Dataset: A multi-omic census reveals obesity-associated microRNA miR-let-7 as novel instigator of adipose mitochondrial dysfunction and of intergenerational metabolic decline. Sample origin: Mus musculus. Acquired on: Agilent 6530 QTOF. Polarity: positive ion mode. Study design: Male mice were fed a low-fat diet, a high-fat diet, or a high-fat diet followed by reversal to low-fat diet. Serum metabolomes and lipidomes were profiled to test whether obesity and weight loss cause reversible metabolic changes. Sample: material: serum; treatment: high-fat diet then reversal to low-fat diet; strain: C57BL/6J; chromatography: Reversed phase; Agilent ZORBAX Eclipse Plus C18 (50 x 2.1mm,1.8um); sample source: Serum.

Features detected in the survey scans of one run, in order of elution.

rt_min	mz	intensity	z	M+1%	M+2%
1.73	265.019	8.7e2	-	-	-
1.73	178.121	1.3e3	-	-	-
1.73	180.988	8.4e2	-	-	-
1.73	348.159	7.6e2	-	-	-
1.74	84.960	1.2e3	-	-	-
1.74	223.991	9.8e2	-	-	-
1.74	127.041	7.8e2	-	-	-
1.74	102.013	2.8e3	-	-	-
1.74	305.099	1.5e3	-	-	-
1.74	191.051	9.5e2	-	-	-
1.74	113.965	8.1e2	-	-	-
1.74	60.046	6.6e2	-	-	-
1.75	228.086	2.3e3	-	-	-
1.75	208.064	1.4e3	-	-	-
1.75	167.012	1.3e3	-	-	-
1.75	206.103	1.0e3	-	-	-
1.75	154.967	1.0e3	-	-	-
1.75	178.123	8.3e2	-	-	-
1.75	126.017	1.7e3	-	-	-
1.75	224.128	1.3e3	-	-	-
1.76	158.963	2.2e3	-	-	-
1.76	122.965	8.5e2	-	-	-
1.77	194.117	2.1e3	-	-	-
1.77	81.521	1.8e3	-	-	-
1.77	97.969	1.8e3	-	-	-
1.77	215.015	1.5e3	-	-	-
1.77	348.068	9.1e2	-	-	-
1.77	371.604	8.5e2	-	-	-
1.77	116.975	8.5e2	-	-	-
1.77	207.983	6.7e2	-	-	-
1.77	125.987	3.7e3	-	-	-
1.77	221.092	3.7e3	-	-	-
1.77	130.007	2.8e3	-	-	-
1.77	179.991	1.5e3	-	-	-
1.77	205.123	1.1e3	-	-	-
1.77	195.994	9.4e2	-	-	-
1.77	139.965	8.9e2	-	-	-
1.77	146.075	7.3e2	-	-	-
1.77	117.054	7.1e2	-	-	-
1.78	307.080	1.3e3	1	30	-
1.78	110.009	1.1e3	-	-	-
1.78	137.047	1.0e3	-	-	-
1.78	124.084	8.7e2	-	-	-
1.78	198.089	8.4e2	-	-	-
1.78	223.994	8.2e2	-	-	-
1.78	188.093	1.6e3	-	-	-
1.78	186.074	1.4e3	-	-	-
1.78	184.983	8.3e2	-	-	-
1.79	116.073	8.3e2	-	-	-
1.79	943.997	9.0e2	-	-	-
1.79	233.022	7.2e2	-	-	-
1.79	348.077	7.1e2	-	-	-
1.80	156.980	1.4e3	-	-	-
1.80	419.313	8.1e2	1	40	-
1.80	304.047	2.6e3	1	27	-
1.80	161.003	7.6e2	-	-	-
1.80	205.128	7.1e2	-	-	-
1.81	73.029	2.4e3	-	-	-
1.81	392.113	2.0e3	-	-	-
1.81	419.169	1.3e3	-	-	-
1.81	115.074	9.1e2	-	-	-
1.81	111.014	8.8e2	-	-	-
1.81	406.103	8.8e2	-	-	-
1.81	243.982	7.2e2	-	-	-
1.81	321.061	6.8e2	-	-	-
1.81	444.051	6.7e2	-	-	-
1.82	119.035	3.1e3	-	-	-
1.82	288.076	2.9e3	-	-	-
1.82	113.964	2.4e3	-	-	-
1.82	176.067	2.1e3	-	-	-
1.82	174.124	2.1e3	-	-	-
1.82	435.141	1.7e3	-	-	-
1.82	55.019	1.6e3	-	-	-
1.82	326.033	1.5e3	-	-	-
1.82	427.162	1.3e3	-	-	-
1.82	414.098	1.2e3	-	-	-
1.82	69.070	1.1e3	-	-	-
1.82	408.006	1.0e3	-	-	-
1.82	257.005	8.9e2	-	-	-
1.82	111.017	8.7e2	-	-	-
1.82	87.175	8.4e2	-	-	-
1.82	331.001	8.3e2	-	-	-
1.82	428.087	7.7e2	-	-	-
1.82	457.122	6.6e2	-	-	-
1.82	154.083	3.8e3	-	-	-
1.82	303.012	1.7e3	-	-	-
1.82	326.029	1.3e3	-	-	-
1.82	211.983	1.2e3	-	-	-
1.82	337.044	9.6e2	-	-	-
1.82	324.991	8.5e2	-	-	-
1.83	322.108	3.6e3	-	-	-
1.83	259.031	2.3e3	-	-	-
1.83	289.974	2.1e3	-	-	-
1.83	303.008	1.6e3	-	-	-
1.83	90.505	1.5e3	-	-	-
1.83	441.080	1.5e3	-	-	-
1.83	290.982	1.0e3	-	-	-
1.83	184.980	9.3e2	-	-	-
1.83	156.041	7.3e2	-	-	-
1.83	255.005	3.5e3	-	-	-
